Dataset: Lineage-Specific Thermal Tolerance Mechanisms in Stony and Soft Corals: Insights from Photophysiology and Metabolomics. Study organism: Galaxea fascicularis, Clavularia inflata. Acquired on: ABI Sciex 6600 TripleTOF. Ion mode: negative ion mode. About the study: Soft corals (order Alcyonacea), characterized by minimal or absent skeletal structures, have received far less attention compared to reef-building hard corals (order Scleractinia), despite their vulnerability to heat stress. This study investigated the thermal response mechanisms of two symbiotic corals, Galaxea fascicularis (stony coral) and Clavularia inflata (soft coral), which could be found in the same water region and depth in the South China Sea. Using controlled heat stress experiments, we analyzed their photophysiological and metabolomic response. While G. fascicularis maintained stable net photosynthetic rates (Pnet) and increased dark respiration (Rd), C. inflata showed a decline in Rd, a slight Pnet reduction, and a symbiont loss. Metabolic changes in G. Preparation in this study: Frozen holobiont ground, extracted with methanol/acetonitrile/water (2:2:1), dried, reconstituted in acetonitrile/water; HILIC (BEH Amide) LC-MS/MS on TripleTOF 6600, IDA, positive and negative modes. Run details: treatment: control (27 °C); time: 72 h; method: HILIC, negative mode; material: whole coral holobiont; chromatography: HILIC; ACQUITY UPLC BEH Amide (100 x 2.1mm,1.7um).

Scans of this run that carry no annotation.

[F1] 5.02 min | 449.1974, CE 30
# m/z,abundance
115.002,136
132.032,234
164.077,33
186.130,277
290.185,173
315.188,135
315.206,45
333.190,650
334.170,999
405.216,409

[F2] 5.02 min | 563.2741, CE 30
# m/z,abundance
130.086,188
432.181,228
471.964,239
563.275,999

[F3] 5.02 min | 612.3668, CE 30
# m/z,abundance
130.089,15
257.192,16
258.149,16
340.179,12
371.188,38
371.262,70
427.271,319
428.286,95
441.275,21
442.304,21
442.314,35
499.321,99
594.356,40
612.370,999

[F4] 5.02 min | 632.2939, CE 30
# m/z,abundance
265.146,999

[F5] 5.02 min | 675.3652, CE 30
# m/z,abundance
61.989,543
499.332,36
612.368,999
675.360,216

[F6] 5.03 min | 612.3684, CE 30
# m/z,abundance
222.160,12
314.179,16
340.201,15
371.189,22
371.259,14
427.264,368
428.284,83
442.292,23
442.306,16
499.316,36
499.333,21
526.303,13
594.376,19
612.371,999

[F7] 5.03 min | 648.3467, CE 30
# m/z,abundance
427.261,167
428.282,78
499.326,34
612.370,999

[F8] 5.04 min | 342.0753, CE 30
# m/z,abundance
113.014,900
139.030,999

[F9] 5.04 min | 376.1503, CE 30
# m/z,abundance
59.015,715
166.086,999
341.108,286

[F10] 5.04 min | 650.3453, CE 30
# m/z,abundance
427.263,196
612.361,999
612.385,176

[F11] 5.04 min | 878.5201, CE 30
# m/z,abundance
265.146,999
613.383,79
878.508,238
878.528,475

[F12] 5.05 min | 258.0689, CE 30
# m/z,abundance
61.986,919
130.088,999

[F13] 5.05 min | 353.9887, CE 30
# m/z,abundance
59.016,81
61.988,83
64.954,64
67.027,87
70.032,232
111.019,362
114.018,113
120.014,116
133.975,61
139.016,999
148.007,225

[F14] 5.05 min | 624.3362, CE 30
# m/z,abundance
509.308,246
624.338,999

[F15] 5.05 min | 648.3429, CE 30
# m/z,abundance
427.260,120
442.310,46
612.374,999
648.339,166

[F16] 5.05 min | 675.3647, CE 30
# m/z,abundance
61.989,661
428.297,34
499.323,56
594.351,32
612.379,999
675.372,380

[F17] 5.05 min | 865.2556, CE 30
# m/z,abundance
865.257,999
865.302,186
865.445,372

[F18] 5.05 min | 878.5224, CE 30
# m/z,abundance
265.148,999
878.526,731

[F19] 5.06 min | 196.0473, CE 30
# m/z,abundance
177.901,999

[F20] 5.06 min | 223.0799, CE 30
# m/z,abundance
59.015,999
90.970,188
149.008,240
182.926,320

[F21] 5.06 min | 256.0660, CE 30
# m/z,abundance
59.012,90
61.989,737
114.058,999

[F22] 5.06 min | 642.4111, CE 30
# m/z,abundance
598.385,54
598.413,268
642.408,999

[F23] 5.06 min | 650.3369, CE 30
# m/z,abundance
114.056,34
427.256,207
612.377,999
612.399,273
614.380,261
650.332,148

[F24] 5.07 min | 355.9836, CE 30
# m/z,abundance
70.029,253
111.025,510
139.013,999
150.004,148

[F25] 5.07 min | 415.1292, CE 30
# m/z,abundance
59.016,151
113.017,287
197.086,408
241.078,999
314.937,37
380.178,81
415.127,169

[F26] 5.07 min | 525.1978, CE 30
# m/z,abundance
118.048,73
124.040,74
128.035,944
185.057,999
196.052,93
257.093,428
424.163,550
525.198,612

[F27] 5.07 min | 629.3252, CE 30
# m/z,abundance
114.051,9
593.041,40
599.304,101
611.320,61
611.338,61
629.331,999

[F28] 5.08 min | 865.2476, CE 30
# m/z,abundance
789.213,999
847.251,582

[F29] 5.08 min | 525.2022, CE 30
# m/z,abundance
128.035,999
185.056,488
257.092,388
295.116,339
424.163,332
463.166,309
463.215,39
481.167,79
525.204,123

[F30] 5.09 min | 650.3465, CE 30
# m/z,abundance
427.271,83
499.310,31
612.370,999
614.378,172

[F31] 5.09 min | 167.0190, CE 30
# m/z,abundance
42.003,736
120.941,999

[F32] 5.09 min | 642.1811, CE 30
# m/z,abundance
642.182,999
642.230,12
642.248,17
642.328,12
642.354,23
642.418,67
642.456,35

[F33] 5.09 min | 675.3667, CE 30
# m/z,abundance
61.989,716
612.369,999
675.366,340

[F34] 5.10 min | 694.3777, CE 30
# m/z,abundance
80.913,475
634.370,999

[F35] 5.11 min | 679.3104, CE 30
# m/z,abundance
476.148,10
520.186,6
649.288,28
661.319,11
661.392,8
677.136,10
679.305,999

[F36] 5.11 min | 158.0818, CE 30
# m/z,abundance
61.990,999

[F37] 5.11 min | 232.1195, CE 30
# m/z,abundance
59.014,999

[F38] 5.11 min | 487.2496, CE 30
# m/z,abundance
457.230,999
457.258,333
469.248,337
487.248,917

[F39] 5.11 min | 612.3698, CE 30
# m/z,abundance
371.269,14
427.250,54
427.273,246
441.274,16
442.308,31
499.331,83
568.297,53
612.375,999

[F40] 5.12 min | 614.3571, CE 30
# m/z,abundance
429.254,19
429.269,10
596.356,23
614.360,999

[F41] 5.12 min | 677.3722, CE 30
# m/z,abundance
61.989,709
614.351,235
614.379,999
677.366,740

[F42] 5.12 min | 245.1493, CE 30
# m/z,abundance
59.013,710
116.947,999
148.969,376
148.983,376

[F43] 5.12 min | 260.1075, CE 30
# m/z,abundance
61.991,400
218.098,999

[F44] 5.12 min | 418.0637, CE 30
# m/z,abundance
59.011,999

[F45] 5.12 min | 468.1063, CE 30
# m/z,abundance
61.988,999
242.153,178
260.051,268

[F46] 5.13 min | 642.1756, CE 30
# m/z,abundance
598.393,17
598.413,13
642.182,999

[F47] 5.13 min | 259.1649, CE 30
# m/z,abundance
96.961,999
198.996,895

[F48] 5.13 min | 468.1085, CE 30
# m/z,abundance
61.988,999
113.018,79
225.162,112
242.153,289

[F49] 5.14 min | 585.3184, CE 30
# m/z,abundance
356.225,528
400.061,224
567.290,999
567.313,133

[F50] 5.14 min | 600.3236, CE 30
# m/z,abundance
556.301,999
600.326,715

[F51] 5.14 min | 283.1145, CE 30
# m/z,abundance
59.015,999
61.989,306
120.977,309
125.035,566
127.018,317
144.983,135
156.930,141
156.985,352
157.038,519
162.986,558
182.934,228
194.958,571
223.009,420
248.979,564

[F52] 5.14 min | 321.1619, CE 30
# m/z,abundance
60.993,999
61.989,99
74.024,885
100.017,585
101.022,334
118.050,126
126.093,129
156.068,467
185.091,176
197.124,161
200.091,296
201.130,229
215.137,118
229.119,621

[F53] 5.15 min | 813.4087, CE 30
# m/z,abundance
612.378,57
731.253,94
769.375,160
813.410,999

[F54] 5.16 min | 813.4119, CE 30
# m/z,abundance
612.391,28
769.375,128
783.412,242
813.416,999

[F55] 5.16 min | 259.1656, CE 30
# m/z,abundance
222.938,596
223.139,596
223.937,597
225.030,199
225.956,999

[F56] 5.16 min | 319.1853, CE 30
# m/z,abundance
59.015,310
157.130,97
183.121,184
201.123,999
245.146,132

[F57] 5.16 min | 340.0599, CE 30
# m/z,abundance
248.977,999

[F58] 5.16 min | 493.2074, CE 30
# m/z,abundance
59.015,219
61.988,56
463.176,999
463.204,614

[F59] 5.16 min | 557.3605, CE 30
# m/z,abundance
513.345,999
557.353,954

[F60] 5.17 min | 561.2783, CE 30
# m/z,abundance
560.889,200
561.283,999
